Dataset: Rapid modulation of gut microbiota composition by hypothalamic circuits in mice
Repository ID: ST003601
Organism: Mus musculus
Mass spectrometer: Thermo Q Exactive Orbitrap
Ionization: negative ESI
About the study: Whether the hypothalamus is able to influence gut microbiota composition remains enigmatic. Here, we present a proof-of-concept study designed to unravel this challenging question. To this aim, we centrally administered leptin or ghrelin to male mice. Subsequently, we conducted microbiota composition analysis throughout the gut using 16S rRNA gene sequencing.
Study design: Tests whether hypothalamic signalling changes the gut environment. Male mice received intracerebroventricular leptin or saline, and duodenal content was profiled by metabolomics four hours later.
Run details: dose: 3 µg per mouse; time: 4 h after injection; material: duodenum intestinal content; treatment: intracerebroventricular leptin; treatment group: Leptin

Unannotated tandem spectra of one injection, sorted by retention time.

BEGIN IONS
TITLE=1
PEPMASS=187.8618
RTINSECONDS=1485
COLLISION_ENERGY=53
61.9883 100
141.8693 71
159.8799 46
187.8620 8
END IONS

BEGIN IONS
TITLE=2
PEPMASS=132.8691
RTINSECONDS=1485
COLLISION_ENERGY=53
132.8692 100
68.9959 66
91.9918 16
112.9866 12
120.0015 10
55.9419 8
END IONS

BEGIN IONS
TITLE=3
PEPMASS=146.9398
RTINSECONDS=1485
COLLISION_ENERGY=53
61.9884 100
END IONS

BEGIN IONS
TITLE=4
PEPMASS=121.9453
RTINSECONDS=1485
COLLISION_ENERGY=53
61.9883 100
94.0310 18
66.0351 12
74.0594 9
END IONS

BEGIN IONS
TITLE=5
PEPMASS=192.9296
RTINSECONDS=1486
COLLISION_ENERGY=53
90.9343 100
61.9883 92
89.9261 86
91.9934 74
172.8247 66
88.8992 60
78.9742 52
80.9341 50
50.9510 46
END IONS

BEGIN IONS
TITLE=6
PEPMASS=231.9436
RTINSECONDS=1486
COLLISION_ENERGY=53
61.9884 100
99.9271 13
57.8990 7
210.9719 7
END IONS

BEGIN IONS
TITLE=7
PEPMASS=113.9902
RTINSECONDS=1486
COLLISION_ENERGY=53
68.9961 100
69.9992 79
83.9028 57
52.0112 47
END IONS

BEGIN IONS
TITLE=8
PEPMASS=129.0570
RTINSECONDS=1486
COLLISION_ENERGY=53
84.9437 100
117.9851 13
88.0703 11
75.9557 10
END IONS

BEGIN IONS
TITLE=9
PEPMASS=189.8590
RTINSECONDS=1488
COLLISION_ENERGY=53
61.9884 100
143.8664 60
161.8771 41
189.8592 8
END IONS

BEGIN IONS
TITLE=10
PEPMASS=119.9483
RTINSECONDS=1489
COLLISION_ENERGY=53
61.9883 100
91.9897 6
END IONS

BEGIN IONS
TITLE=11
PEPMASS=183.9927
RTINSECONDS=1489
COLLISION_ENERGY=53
68.9959 100
69.9992 37
113.9906 16
57.9757 15
112.9870 11
139.1754 8
154.0086 7
118.0591 7
105.0331 6
70.0499 6
END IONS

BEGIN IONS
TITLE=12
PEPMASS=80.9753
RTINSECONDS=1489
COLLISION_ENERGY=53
78.0117 100
65.1514 91
65.7563 79
66.3463 78
68.1505 75
END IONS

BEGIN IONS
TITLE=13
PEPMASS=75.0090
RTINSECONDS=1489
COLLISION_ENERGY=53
75.0089 100
51.3511 7
50.4259 6
52.4634 6
END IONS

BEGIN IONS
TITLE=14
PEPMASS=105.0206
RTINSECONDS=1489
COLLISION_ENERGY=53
59.0138 100
91.9921 26
76.0638 14
80.6506 13
52.3622 12
70.3874 12
53.5078 9
END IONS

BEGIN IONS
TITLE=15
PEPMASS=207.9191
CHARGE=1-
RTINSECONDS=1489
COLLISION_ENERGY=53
61.9884 100
91.9896 13
197.7626 10
87.0738 9
END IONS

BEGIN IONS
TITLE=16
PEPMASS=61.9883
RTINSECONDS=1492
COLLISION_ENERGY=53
61.9883 100
END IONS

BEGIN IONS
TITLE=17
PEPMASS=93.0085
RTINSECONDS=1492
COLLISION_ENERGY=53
65.0147 100
93.0106 89
70.1435 74
86.6548 62
53.6402 59
56.4312 57
67.8433 56
65.5629 55
85.3716 49
END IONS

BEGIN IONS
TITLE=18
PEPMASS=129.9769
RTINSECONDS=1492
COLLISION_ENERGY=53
61.9884 100
END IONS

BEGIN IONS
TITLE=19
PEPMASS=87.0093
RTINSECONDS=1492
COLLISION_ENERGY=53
87.0094 100
61.6640 64
67.9007 62
75.6924 57
83.8574 53
59.4756 50
55.2592 49
END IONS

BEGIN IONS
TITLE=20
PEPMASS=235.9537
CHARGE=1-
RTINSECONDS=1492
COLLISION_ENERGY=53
61.9884 100
91.9915 10
82.2589 5
177.0971 5
97.6909 5
142.7594 5
70.1392 5
69.1711 5
105.7805 5
54.8260 5
END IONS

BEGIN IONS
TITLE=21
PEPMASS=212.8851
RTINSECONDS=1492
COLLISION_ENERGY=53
120.9001 100
61.9883 75
184.9034 25
91.9914 18
END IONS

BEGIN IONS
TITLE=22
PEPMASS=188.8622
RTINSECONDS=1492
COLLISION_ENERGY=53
61.9884 100
142.8702 24
124.8929 20
160.8805 17
109.8874 8
50.0402 7
END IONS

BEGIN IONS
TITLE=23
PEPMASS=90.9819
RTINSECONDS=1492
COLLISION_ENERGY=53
74.7485 100
50.9680 75
END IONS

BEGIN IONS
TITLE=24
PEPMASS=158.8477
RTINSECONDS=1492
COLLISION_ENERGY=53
91.9909 100
68.8256 62
52.6510 61
105.1797 58
93.2871 58
76.0128 53
END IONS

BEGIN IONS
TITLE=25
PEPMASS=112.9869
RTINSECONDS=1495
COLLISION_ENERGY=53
68.9959 100
112.9869 5
END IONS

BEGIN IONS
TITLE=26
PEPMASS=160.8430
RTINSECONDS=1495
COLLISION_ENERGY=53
160.8434 100
91.9921 5
86.7055 4
158.7539 4
74.9805 3
59.4169 3
56.3281 3
END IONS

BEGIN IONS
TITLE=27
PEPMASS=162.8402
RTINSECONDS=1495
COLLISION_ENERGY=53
162.8404 100
61.9883 27
91.9930 4
150.1030 4
79.9797 4
110.8719 3
END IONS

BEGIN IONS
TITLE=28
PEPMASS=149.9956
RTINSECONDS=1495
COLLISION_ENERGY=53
149.9956 100
91.9910 73
106.0063 60
50.0081 48
END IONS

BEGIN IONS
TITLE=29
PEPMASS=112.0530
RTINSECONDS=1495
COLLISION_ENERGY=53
112.0531 100
91.9898 10
106.5207 9
75.3721 8
70.7219 8
60.1979 7
END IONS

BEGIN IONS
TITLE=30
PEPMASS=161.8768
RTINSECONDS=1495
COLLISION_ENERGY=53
143.8661 100
161.8768 57
61.9884 30
105.0350 18
END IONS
